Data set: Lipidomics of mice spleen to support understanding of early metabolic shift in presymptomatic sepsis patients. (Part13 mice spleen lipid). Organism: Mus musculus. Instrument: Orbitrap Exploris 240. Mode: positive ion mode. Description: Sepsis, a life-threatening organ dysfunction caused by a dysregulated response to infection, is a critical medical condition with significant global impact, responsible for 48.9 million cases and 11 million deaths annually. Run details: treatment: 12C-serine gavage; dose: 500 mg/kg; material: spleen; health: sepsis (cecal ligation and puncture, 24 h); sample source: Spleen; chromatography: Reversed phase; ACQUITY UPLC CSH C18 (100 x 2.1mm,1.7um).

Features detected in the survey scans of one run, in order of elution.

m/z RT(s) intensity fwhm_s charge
518.296 38 3.8e5 3 -
646.439 38 3.5e5 4 -
334.479 38 3.1e5 5 -
251.185 39 8.0e5 5 -
224.084 39 7.1e5 5 -
491.795 39 7.0e5 3 -
365.291 39 6.1e5 4 -
300.181 39 5.8e5 7 -
641.437 39 5.5e5 5 -
237.069 39 5.3e5 5 -
209.074 39 5.0e5 5 -
447.037 39 4.7e5 3 -
211.054 39 4.2e5 4 -
698.390 39 3.8e5 5 -
415.065 39 3.8e5 3 -
233.074 39 3.7e5 5 -
570.825 39 3.5e5 3 2
332.216 39 3.0e5 4 -
331.209 39 2.8e5 3 -
373.054 39 2.8e5 3 -
295.101 39 2.6e5 5 -
449.034 39 2.5e5 3 -
440.358 39 2.3e5 3 -
531.661 39 2.2e5 5 -
367.269 40 1.8e6 5 1
445.636 40 1.6e6 7 3
247.144 40 1.3e6 5 1
309.227 40 1.1e6 5 1
282.996 40 5.9e5 5 -
367.098 40 5.7e5 3 -
540.359 40 5.5e5 5 -
219.059 40 5.1e5 5 -
279.116 40 5.1e5 6 -
226.180 40 4.1e5 4 -
284.994 40 4.1e5 5 -
352.169 40 3.9e5 3 -
276.056 40 3.6e5 3 -
203.064 40 3.6e5 5 -
467.147 40 3.5e5 4 -
249.069 40 3.4e5 3 -
446.217 40 2.5e5 3 -
369.096 40 2.3e5 3 -
667.951 40 1.7e6 6 2
724.966 40 1.6e6 5 2
384.296 40 1.2e6 5 1
483.646 40 1.1e6 5 3
235.090 40 8.7e5 5 -
581.380 40 5.8e5 5 -
267.149 40 4.8e5 5 -
375.210 40 4.3e5 5 -
429.190 40 4.3e5 5 -
474.249 40 4.2e5 4 -
391.010 40 3.2e5 3 -
645.937 40 3.1e5 5 -
304.263 40 3.0e5 5 -
702.953 40 3.0e5 3 2
214.918 40 3.0e5 5 -
754.484 40 2.9e5 3 -
669.455 40 2.6e5 3 -
405.224 40 2.3e5 4 -
425.311 40 2.3e5 3 -
399.070 41 1.7e6 3 1
445.057 41 5.2e5 3 -
314.196 41 4.6e5 5 -
487.068 41 4.1e5 3 -
431.042 41 4.1e5 3 -
433.253 41 3.6e5 5 -
712.413 41 3.5e5 3 -
362.987 41 3.4e5 3 -
207.159 41 3.3e5 4 -
438.321 41 2.7e5 3 -
442.244 41 2.3e5 4 -
219.712 42 9.6e5 5 2
228.196 42 7.6e5 5 -
442.337 42 6.9e5 5 -
372.238 42 6.5e5 5 -
251.085 42 4.0e5 5 -
250.178 42 3.4e5 5 -
711.406 42 2.0e5 3 -
308.028 43 1.7e6 3 -
249.106 43 1.3e6 3 -
287.175 43 1.3e6 2 -
352.182 43 8.1e5 2 -
261.106 43 5.9e5 3 -
421.317 43 1.9e6 2 -
627.385 43 1.9e6 5 1
206.077 43 1.8e6 3 -
463.364 43 1.6e6 2 -
297.133 44 1.3e6 6 -
441.208 45 2.1e6 4 -
227.451 45 1.8e6 3 -
502.280 45 1.3e6 5 -
279.123 45 1.8e6 5 -
483.248 45 1.5e6 4 -
500.301 45 8.6e5 5 -
486.266 46 1.6e6 6 -
472.290 46 1.1e6 3 -
447.257 47 1.4e6 5 -
724.966 47 2.0e6 4 -
514.297 47 1.6e6 8 -
458.288 47 1.5e6 3 -
499.304 47 1.2e6 5 -
996.600 47 1.2e6 10 -
540.697 48 8.7e5 3 -
641.396 48 5.0e5 9 -
295.101 49 1.1e6 3 -
429.227 49 8.5e5 3 -
540.029 49 8.1e5 7 -
240.096 49 3.9e5 5 -
217.079 49 3.6e5 3 -
455.785 49 3.1e5 4 2
483.981 49 7.6e5 3 -
327.207 49 5.8e5 3 -
390.219 49 4.6e5 3 -
288.290 49 3.8e5 5 -
526.359 49 3.4e5 3 -
214.918 49 3.3e5 36 -
810.040 49 2.8e5 7 -
355.070 50 4.7e5 3 -
868.516 50 3.2e5 5 -
361.248 50 3.0e5 3 -
525.354 50 2.0e5 5 -
472.307 51 1.4e6 3 1
399.217 51 8.0e5 3 -
335.133 51 7.4e5 5 -
755.469 51 4.5e5 5 1
381.120 51 4.0e5 3 -
288.253 51 1.4e6 3 1
836.594 51 5.8e5 5 1
471.340 51 3.8e5 4 2
253.180 51 3.3e5 3 -
563.364 51 2.3e5 7 3
203.143 51 2.1e5 3 -
533.286 52 1.1e6 4 1
460.197 52 9.8e5 3 1
307.032 52 8.0e5 3 -
283.126 52 7.4e5 5 1
477.223 52 7.3e5 4 -
452.322 52 4.3e5 3 -
505.254 52 4.1e5 5 -
309.031 52 3.4e5 3 -
551.136 52 3.1e5 2 -
405.300 52 2.9e5 5 2
880.621 52 2.7e5 4 -
372.311 52 2.4e5 3 -
407.136 52 2.4e5 5 -
348.059 52 2.1e5 3 -
344.280 52 2.0e5 3 -
567.364 53 1.8e6 4 1
414.228 53 1.4e6 3 -
792.568 53 9.8e5 5 1
339.153 53 9.6e5 6 1
442.259 53 5.1e5 3 1
304.300 53 4.5e5 5 1
427.314 53 4.5e5 4 2
449.328 53 3.3e5 6 2
514.395 53 2.2e5 7 -
414.321 53 2.0e5 5 -
456.273 53 2.0e5 4 -
748.542 53 1.7e6 5 1
640.393 53 1.3e6 10 2
297.082 53 9.8e5 4 -
578.040 53 9.3e5 11 3
450.204 53 8.7e5 4 1
530.348 53 7.6e5 5 1
331.217 53 5.5e5 3 1
225.043 53 5.5e5 4 -
434.032 53 4.7e5 7 -
224.063 53 4.3e5 4 -
337.075 53 4.0e5 3 1
251.128 53 3.8e5 3 -
225.060 53 3.5e5 4 -
295.070 53 3.1e5 3 -
444.274 53 2.7e5 7 -
309.170 53 2.5e5 3 -
804.491 53 2.4e5 9 -
353.049 53 2.1e5 3 -
298.082 53 2.1e5 4 -
516.332 54 1.3e6 4 1
478.236 54 1.1e6 3 1
866.556 54 7.0e5 9 2
430.259 54 4.3e5 5 -
428.280 54 3.2e5 3 1
492.251 54 2.9e5 3 -
552.353 54 2.7e5 3 -
491.292 54 2.4e5 4 -
426.342 54 2.1e5 7 -
263.120 54 2.1e5 4 -
542.324 54 2.0e5 4 -
265.079 55 1.1e6 4 1
329.222 55 3.3e5 5 1
522.374 55 3.0e5 5 2
597.375 55 2.1e5 10 2
500.361 55 3.5e5 5 2
275.158 55 2.0e5 4 -
350.173 56 8.0e5 3 1
440.337 56 5.1e5 4 1
478.348 56 4.9e5 5 2
381.254 56 2.5e5 3 -
288.253 57 1.7e6 3 1
384.192 57 6.4e5 3 1
456.335 57 6.2e5 5 2
512.416 57 3.5e5 7 1
518.324 57 2.3e5 4 -
558.384 57 2.1e5 4 2
850.610 57 6.4e5 5 1
894.636 57 3.8e5 5 1
243.095 57 3.6e5 4 -
536.371 57 3.1e5 4 2
303.153 57 2.6e5 4 -
492.346 58 6.3e5 4 2
434.322 58 5.3e5 5 2
514.359 58 4.4e5 4 2
412.309 58 3.5e5 5 2
966.657 58 3.1e5 3 1
292.166 58 2.6e5 3 -
806.584 59 1.0e6 5 1
282.905 59 3.1e5 70 -
762.558 59 1.9e6 5 1
503.114 59 1.4e6 5 1
878.605 59 1.0e6 4 1
470.332 59 8.1e5 4 2
922.631 59 5.1e5 4 1
565.036 59 4.0e5 5 1
363.210 59 3.5e5 4 -
372.311 60 1.4e6 4 1
448.320 60 8.6e5 4 2
379.306 60 7.7e5 5 1
468.309 60 2.3e5 7 -
834.578 61 2.0e6 4 1
442.295 61 1.9e6 3 1
494.324 61 1.9e6 7 1
369.206 61 9.0e5 3 1
305.168 61 6.5e5 3 1
620.358 61 5.4e5 3 -
309.242 61 3.9e5 5 -
408.368 61 3.4e5 9 -
426.306 61 3.2e5 5 2
452.394 61 2.8e5 10 -
335.279 61 1.6e6 5 1
293.211 61 8.0e5 4 1
352.306 61 7.9e5 9 1
425.775 61 6.1e5 7 2
633.351 61 5.8e5 4 1
325.237 61 4.9e5 5 1
349.235 61 4.4e5 5 1
285.161 61 4.2e5 3 -
307.227 61 2.9e5 3 -
229.099 61 2.7e5 3 -
507.369 61 2.5e5 8 2
291.232 61 2.3e5 5 -
331.248 61 2.0e5 6 -
850.543 62 1.4e6 7 1
430.405 62 3.6e5 4 -
347.219 62 3.5e5 3 -
353.230 62 3.5e5 3 -
313.237 62 3.1e5 3 -
370.295 62 2.9e5 4 -
485.356 62 2.4e5 7 2
416.337 63 8.1e5 4 1
521.657 63 7.2e5 5 3
277.216 63 6.7e5 5 1
463.343 63 2.5e5 6 -
432.368 63 2.4e5 5 -
356.288 63 2.0e5 4 -
398.326 63 8.7e5 5 1
566.322 63 4.0e5 3 -
515.261 63 3.0e5 3 -
441.330 63 2.8e5 5 2
228.269 63 2.4e5 4 -
908.651 63 2.3e5 6 -
446.384 63 2.0e5 4 -
781.982 64 7.7e5 12 2
864.626 64 3.6e5 5 1
1008.145 64 2.9e5 9 2
295.227 64 2.7e5 5 -
354.181 64 2.3e5 3 -
224.062 65 2.2e6 3 1
202.078 65 2.1e6 7 1
355.070 65 1.8e6 3 1
225.060 65 1.6e6 4 -
301.058 65 1.3e6 3 1
227.022 65 9.5e5 3 -
248.059 65 6.6e5 3 -
282.051 65 6.2e5 3 -
203.086 65 4.8e5 7 -
207.032 65 4.6e5 3 -
283.048 65 4.4e5 3 -
448.186 65 4.1e5 3 1
227.040 65 3.8e5 3 -
322.078 65 2.8e5 3 -
420.154 65 2.8e5 3 1
226.043 65 2.5e5 4 -
341.109 65 2.4e5 4 -
393.106 65 2.3e5 2 -
554.288 65 2.1e6 4 1
448.342 65 1.9e6 4 1
570.357 65 1.4e6 3 1
572.335 65 7.5e5 3 1
820.599 65 5.5e5 5 1
504.827 65 4.5e5 7 2
505.078 65 3.7e5 6 -
504.576 65 3.5e5 5 -
406.138 65 3.0e5 3 -
419.316 65 2.9e5 4 2
549.045 65 2.9e5 3 -
401.132 65 2.5e5 7 -
250.038 65 2.1e5 3 -
364.342 65 2.1e5 8 -
283.030 65 2.0e5 3 -
776.573 66 8.0e5 5 1
233.190 66 6.9e5 3 -
672.434 66 5.8e5 9 3
361.274 66 2.6e5 4 -
306.181 66 2.5e5 3 -
620.358 66 1.5e6 4 1
564.296 66 1.3e6 4 1
442.353 66 1.1e6 5 1
592.327 66 5.5e5 5 -
547.269 66 4.4e5 4 -
380.337 66 2.5e5 9 -
606.343 66 2.3e5 3 -
732.547 67 1.1e6 5 1
340.321 67 3.4e5 4 -
332.331 67 2.5e5 4 -
478.293 68 8.8e5 4 1
291.253 68 8.0e5 4 1
528.309 68 6.9e5 3 1
335.133 68 5.8e5 7 1
384.347 68 3.9e5 3 1
553.335 68 3.4e5 3 1
397.054 68 3.2e5 3 -
548.380 68 3.1e5 3 -
438.081 68 2.4e5 6 -
386.327 68 2.3e5 4 -
466.410 68 2.1e5 5 1
604.442 68 2.0e5 3 -
688.521 68 1.2e6 5 1
393.321 68 7.5e5 5 -
547.315 68 2.6e5 3 -
349.295 69 2.0e6 5 1
644.494 69 1.4e6 5 1
277.173 69 4.6e5 5 -
482.324 69 3.6e5 4 1
394.353 69 3.5e5 5 1
366.321 70 1.0e6 5 1
422.384 70 4.2e5 4 1
373.295 70 2.3e5 11 1
546.356 70 2.0e6 4 1
438.343 70 1.4e6 3 1
600.468 70 1.4e6 7 1
355.284 70 9.4e5 11 -
418.353 70 5.0e5 6 1
395.277 70 4.5e5 6 -
468.368 70 2.7e5 4 1
305.269 71 1.0e6 5 1
556.304 71 4.1e5 3 1
378.358 71 2.2e5 5 -
567.364 71 2.1e5 7 2
377.290 72 3.5e5 3 1
556.442 72 1.4e6 6 1
366.337 72 4.3e5 4 1
394.316 72 3.8e5 3 1
606.379 73 2.6e5 4 1
227.201 73 2.2e5 5 -
356.389 73 2.2e5 4 1
512.416 74 1.4e6 6 1
450.358 74 2.8e5 5 1
790.589 74 2.5e5 8 1
300.290 74 1.4e6 4 1
415.073 74 4.1e5 3 1
504.308 74 2.2e5 4 1
468.389 75 1.4e6 6 1
746.563 75 3.5e5 9 1
776.573 75 3.4e5 4 1
359.125 76 2.9e5 5 1
415.187 76 2.0e5 5 -
732.547 76 5.2e5 4 1
616.050 76 3.7e5 13 3
215.083 76 2.8e5 3 -
271.146 76 2.1e5 3 -
424.363 77 1.1e6 6 1
702.536 77 4.4e5 9 1
386.282 77 2.9e5 3 1
341.248 77 2.6e5 11 1
548.386 78 9.2e5 5 1
688.521 78 8.5e5 4 1
284.331 78 6.8e5 4 1
492.324 78 5.3e5 5 1
658.510 78 5.2e5 10 1
475.297 78 5.2e5 4 1
923.571 78 3.4e5 13 2
330.337 78 3.0e5 4 1
621.476 78 2.9e5 5 1
407.337 78 2.2e5 7 -
572.371 78 1.4e6 5 1
370.295 78 2.7e5 5 1
460.297 78 2.7e5 3 1
644.494 79 1.4e6 4 1
293.248 79 6.5e5 5 1
